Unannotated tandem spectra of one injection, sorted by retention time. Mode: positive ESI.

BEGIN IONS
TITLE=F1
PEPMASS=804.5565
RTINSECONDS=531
86.0692 6
132.0775 4
135.0917 4
146.9574 77
147.9623 4
149.1078 4
164.9703 6
184.9601 9
189.9865 4
190.9893 7
207.9819 6
209.0029 7
438.2824 4
461.2074 3
463.2195 5
467.2463 5
504.3350 3
599.5014 32
600.5120 11
621.4872 100
622.4909 52
623.4935 13
641.5104 11
642.5082 3
715.5365 3
745.4820 65
746.4866 28
747.4869 13
765.4360 3
801.4150 3
801.4775 4
801.5485 8
801.6342 8
802.5524 4
802.6059 9
804.5579 87
END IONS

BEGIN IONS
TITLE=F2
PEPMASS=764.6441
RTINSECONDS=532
101.0413 8
104.0799 2
120.9387 1
123.0898 1
133.0783 1
144.0770 1
175.0134 7
179.0961 1
236.1347 8
480.3689 2
481.3744 1
482.3811 3
483.3911 1
484.3937 1
498.3756 8
499.3773 4
500.3897 17
501.3922 8
502.4059 15
503.4067 4
504.4210 1
624.4934 1
641.5162 15
642.5170 6
645.5406 2
673.5392 1
674.5426 8
675.5422 2
687.5767 1
706.6395 4
707.6278 1
760.6160 1
761.4772 1
761.6083 8
762.6232 5
764.6450 100
END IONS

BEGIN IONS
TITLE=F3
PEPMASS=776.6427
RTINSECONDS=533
101.0418 1
115.0585 2
123.0135 2
144.0751 2
160.9958 4
161.9885 2
162.9744 2
175.0112 2
184.0525 44
184.9602 3
197.0609 3
236.1320 5
267.1039 2
385.1588 2
437.1839 2
480.3651 4
496.3945 4
498.3758 12
499.3825 3
514.4075 27
515.4075 4
516.4175 2
641.5130 21
642.5158 9
645.5383 2
671.5223 2
687.5227 6
688.5184 3
706.6340 13
707.6394 6
760.6247 3
773.4044 2
773.5073 3
773.6425 2
774.5959 7
776.6428 100
END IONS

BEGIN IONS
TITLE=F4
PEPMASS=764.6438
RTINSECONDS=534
101.0415 8
104.0782 2
144.0753 3
163.9866 3
175.0157 1
236.1347 12
339.2839 1
340.2790 1
365.0954 1
480.3671 2
482.3767 3
483.3704 1
484.3960 2
498.3776 7
499.3768 3
500.3918 20
501.3959 6
502.4056 15
503.4132 5
583.4623 1
623.5013 1
641.5103 9
642.5058 2
643.5177 2
645.5544 3
673.5483 2
674.5416 6
675.5471 3
687.5633 1
706.6336 3
707.6361 3
761.4915 1
761.6146 6
762.5139 1
762.6223 4
764.6426 100
END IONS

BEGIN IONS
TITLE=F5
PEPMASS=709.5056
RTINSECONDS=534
175.0141 8
181.0632 4
236.1410 4
303.2184 4
365.0923 6
379.2005 4
437.1871 11
439.1968 7
495.2641 42
496.2634 16
497.2719 5
551.3268 53
552.3266 25
607.3919 47
608.3961 27
641.5110 100
642.5176 52
643.5131 12
644.5194 4
645.5414 14
646.5468 11
652.3780 4
663.4511 50
664.4580 26
665.4616 6
666.4507 5
677.5786 5
706.6317 28
707.3621 6
707.4415 6
707.4899 6
707.6276 10
END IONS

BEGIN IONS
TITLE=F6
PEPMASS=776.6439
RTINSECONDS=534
184.0527 58
236.1316 7
480.3667 4
481.3654 3
496.3957 5
497.4052 2
498.3804 14
499.3829 2
514.4072 28
515.4106 8
516.4158 2
641.5169 10
642.5154 4
645.5498 2
671.5225 3
681.5908 2
687.5137 8
688.5269 4
689.5312 3
690.5168 2
706.6352 16
707.6367 10
708.6470 2
715.5158 3
760.6223 4
761.6124 2
774.5106 2
774.5867 7
776.6434 100
END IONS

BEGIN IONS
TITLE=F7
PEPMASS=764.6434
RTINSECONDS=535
101.0409 5
120.9387 2
144.0773 1
146.9575 1
163.9856 1
176.0458 1
236.1335 7
293.1588 1
357.1261 1
480.3703 3
481.3588 1
482.3799 4
483.3766 2
484.3916 3
498.3767 10
499.3882 2
500.3904 16
501.3939 10
502.4080 20
503.4142 4
601.5155 2
623.4960 2
641.5098 3
642.5185 1
645.5371 2
673.5388 2
674.5433 8
675.5466 4
686.5732 1
687.5725 2
706.6364 8
707.6360 3
721.4811 1
761.6118 7
762.6223 4
764.6442 100
END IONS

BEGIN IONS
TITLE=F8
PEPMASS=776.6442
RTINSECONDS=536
123.0145 2
144.0792 3
160.9927 2
175.0125 3
184.0532 63
236.1322 6
480.3632 4
496.3980 3
498.3745 14
499.3814 2
514.4059 30
515.4067 10
516.4227 2
641.5063 3
645.5362 5
687.5234 9
688.5135 4
689.5138 3
706.6384 16
707.6362 11
708.6440 5
760.6026 3
773.6266 2
774.4882 2
774.5911 9
774.6609 2
776.6428 100
END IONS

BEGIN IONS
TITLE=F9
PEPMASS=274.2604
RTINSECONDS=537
88.0434 4
105.0397 4
106.0577 13
142.0584 3
191.0641 4
203.0619 4
205.0489 4
212.0948 3
230.1254 5
230.2277 4
233.1176 5
254.2301 5
256.2486 21
272.1301 7
272.2750 3
274.2598 100
END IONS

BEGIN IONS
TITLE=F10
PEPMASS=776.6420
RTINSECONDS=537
123.0138 2
146.9559 2
184.0531 68
236.1361 11
480.3780 3
496.3925 3
497.4037 4
498.3755 12
499.3761 4
514.4091 30
515.4073 9
645.5466 4
687.5218 12
688.5374 6
689.5118 3
690.5118 2
706.6326 26
707.6375 20
708.6339 4
715.5121 2
760.5986 3
774.5143 3
774.5911 6
776.6442 100
END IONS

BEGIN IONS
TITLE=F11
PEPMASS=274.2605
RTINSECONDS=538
70.0310 4
86.0269 4
88.0456 5
102.0621 3
106.0568 4
111.0168 3
111.0484 3
155.0596 3
157.9928 3
191.0660 3
217.0249 3
230.1256 5
230.2324 4
233.1128 4
256.2487 25
257.2516 4
272.1279 9
274.2613 100
END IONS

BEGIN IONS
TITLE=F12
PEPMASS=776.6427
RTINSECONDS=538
144.0818 3
146.9574 2
175.0108 3
184.0537 68
236.1326 9
365.0918 2
481.3810 3
496.4070 3
498.3738 14
499.3777 3
514.4075 25
515.4081 10
516.4116 3
645.5502 4
671.5228 2
681.5751 3
687.5186 8
688.5224 4
689.5125 3
706.6365 32
707.6387 17
708.6337 5
761.6190 3
773.5232 3
773.5906 3
773.6632 3
774.5220 2
774.5931 7
776.6468 100
END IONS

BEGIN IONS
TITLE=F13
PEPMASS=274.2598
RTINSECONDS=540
106.0586 8
178.0580 3
184.9599 5
191.0661 5
205.0514 5
230.1204 7
254.2341 7
256.2480 21
272.1274 14
274.2603 100
END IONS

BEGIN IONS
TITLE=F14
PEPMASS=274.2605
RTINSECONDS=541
88.0450 6
91.0239 5
100.0457 3
103.0619 3
106.0578 4
117.0432 4
123.0531 3
148.0625 3
191.0687 3
212.2208 3
213.0920 2
216.1051 3
230.0818 3
230.1247 5
230.2323 4
254.2366 3
256.2482 18
257.2546 4
272.1272 8
274.2592 100
END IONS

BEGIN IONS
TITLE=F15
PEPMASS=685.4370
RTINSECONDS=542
122.0699 3
175.0133 10
251.2263 2
252.2490 2
264.2535 14
265.2395 5
266.2434 3
268.2513 7
269.2505 4
270.2645 3
282.2635 28
283.2662 3
286.2603 3
300.2789 9
318.2874 2
361.3064 2
365.0961 4
384.3799 3
385.3897 2
437.1814 3
496.2720 2
547.4725 7
548.4692 6
648.6231 9
649.6470 3
650.6334 3
666.6435 38
667.6459 17
668.6435 4
668.6719 5
682.2824 2
682.3382 3
683.3366 2
683.6381 3
685.4377 100
END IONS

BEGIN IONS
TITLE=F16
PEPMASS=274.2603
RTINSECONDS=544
88.0467 8
102.0617 3
106.0568 11
161.0385 4
205.0520 8
230.1241 5
233.1139 5
254.1973 3
256.0950 6
256.2490 14
272.1326 11
274.2599 100
END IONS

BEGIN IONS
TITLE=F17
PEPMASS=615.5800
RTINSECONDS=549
133.0623 1
162.0286 2
175.0115 2
176.0461 2
181.0632 1
191.0174 1
193.0697 1
195.0795 2
206.8740 1
365.0944 2
411.2275 1
613.3334 2
613.4371 2
615.5802 100
END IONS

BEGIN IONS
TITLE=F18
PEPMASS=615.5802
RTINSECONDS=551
133.9930 2
175.0141 5
176.0452 1
212.9918 1
216.9047 2
255.1082 1
365.0988 4
366.0938 1
404.0595 1
613.3350 4
613.5527 1
615.5801 100
END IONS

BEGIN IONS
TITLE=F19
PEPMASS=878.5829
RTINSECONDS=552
123.0891 3
188.0723 7
206.0841 3
220.0173 10
263.2221 4
268.0425 4
283.0050 18
304.0707 4
365.0973 4
575.5025 100
576.5065 40
577.5089 10
599.5021 9
794.5399 3
END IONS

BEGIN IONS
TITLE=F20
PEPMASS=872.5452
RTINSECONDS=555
86.0644 5
146.9576 29
164.9700 3
184.0523 5
226.9334 3
575.5005 4
599.5024 11
600.5094 4
621.4860 32
622.4901 17
623.4917 3
745.4819 37
746.4834 16
747.4932 5
784.4873 9
785.4902 4
804.5552 100
805.5602 49
806.5642 13
END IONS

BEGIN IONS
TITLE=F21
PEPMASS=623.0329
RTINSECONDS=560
269.9216 4
289.9290 5
331.9434 7
351.9492 8
352.9366 4
353.9474 4
391.9666 4
393.9644 18
395.9644 5
413.9701 11
415.9660 10
455.9834 10
457.9799 4
475.9900 14
477.9855 35
540.0042 76
541.0066 6
558.0164 21
559.0145 4
623.0326 100
END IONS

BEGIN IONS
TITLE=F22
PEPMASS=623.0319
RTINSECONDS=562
289.9288 4
331.9420 9
333.9397 4
351.9494 5
393.9636 15
413.9702 12
415.9678 12
455.9795 13
475.9892 14
477.9845 27
478.9811 6
540.0038 74
541.0078 9
558.0145 26
623.0325 100
END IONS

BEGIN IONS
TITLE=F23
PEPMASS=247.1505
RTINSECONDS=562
74.9045 4
106.0574 4
107.0308 9
116.9496 4
117.9308 5
118.9441 13
120.0534 9
120.9461 9
124.0606 100
125.0631 5
133.9490 4
134.9541 5
135.9433 11
136.9600 5
137.9447 5
145.9451 7
148.0635 47
149.0641 5
165.0904 4
178.9875 4
181.9545 5
189.0883 5
212.8610 5
245.1343 4
END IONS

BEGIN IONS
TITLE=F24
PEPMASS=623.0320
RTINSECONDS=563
289.9321 6
331.9434 11
351.9506 7
373.9542 4
393.9625 11
413.9719 9
415.9689 11
455.9824 12
457.9809 4
475.9896 20
477.9846 34
478.9923 4
540.0039 86
541.0071 9
558.0133 27
623.0302 100
END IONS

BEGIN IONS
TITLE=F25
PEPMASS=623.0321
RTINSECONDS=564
125.9647 4
269.9240 4
331.9430 9
351.9504 9
393.9623 18
413.9696 9
415.9664 12
455.9837 17
457.9741 5
475.9913 21
477.9857 30
540.0033 78
541.0048 13
558.0181 27
623.0308 100
END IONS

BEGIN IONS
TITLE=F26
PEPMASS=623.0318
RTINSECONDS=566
269.9243 4
289.9292 6
331.9437 9
353.9506 4
393.9626 15
413.9721 11
415.9654 13
455.9857 14
457.9766 7
475.9901 14
477.9849 36
478.9834 6
540.0050 84
541.0060 8
558.0139 25
559.0186 5
623.0320 100
END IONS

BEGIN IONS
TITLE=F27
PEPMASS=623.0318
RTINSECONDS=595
269.9234 4
289.9305 6
331.9447 9
351.9521 8
353.9473 5
373.9555 4
393.9638 18
413.9691 12
415.9655 12
455.9829 16
457.9776 5
475.9903 17
477.9857 36
540.0045 89
541.0051 10
558.0159 28
623.0311 100
END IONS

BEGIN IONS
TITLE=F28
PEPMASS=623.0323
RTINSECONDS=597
287.9342 4
289.9304 7
331.9439 7
351.9508 6
353.9489 4
393.9629 15
395.9586 4
413.9722 10
415.9670 11
455.9814 16
475.9889 15
477.9850 29
478.9809 5
540.0046 86
541.0078 11
558.0143 28
623.0319 100
END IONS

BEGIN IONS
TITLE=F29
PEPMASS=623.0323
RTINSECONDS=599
287.9352 4
289.9289 7
331.9445 9
333.9388 4
351.9498 7
353.9450 4
393.9627 19
413.9701 10
415.9656 10
455.9821 17
457.9770 4
475.9898 18
477.9848 35
540.0034 89
541.0074 9
558.0134 30
623.0306 100
END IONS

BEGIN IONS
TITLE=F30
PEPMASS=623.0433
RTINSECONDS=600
125.9670 4
245.9265 4
289.9347 4
291.9308 4
331.9467 10
351.9573 6
393.9700 21
395.9645 4
413.9781 10
415.9724 10
455.9912 14
457.9878 5
475.9995 15
477.9934 33
478.9968 4
540.0137 87
541.0190 9
558.0261 25
623.0439 100
END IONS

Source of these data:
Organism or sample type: Amanita phalloides
Mass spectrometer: impact HD
Setting: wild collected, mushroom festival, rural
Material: mushroom fruiting body tissue
Extract: methanol
Project: Mount Pisgah Mushrooms 2019 Samples
Tags: Mushrooms, Mount Pisgah
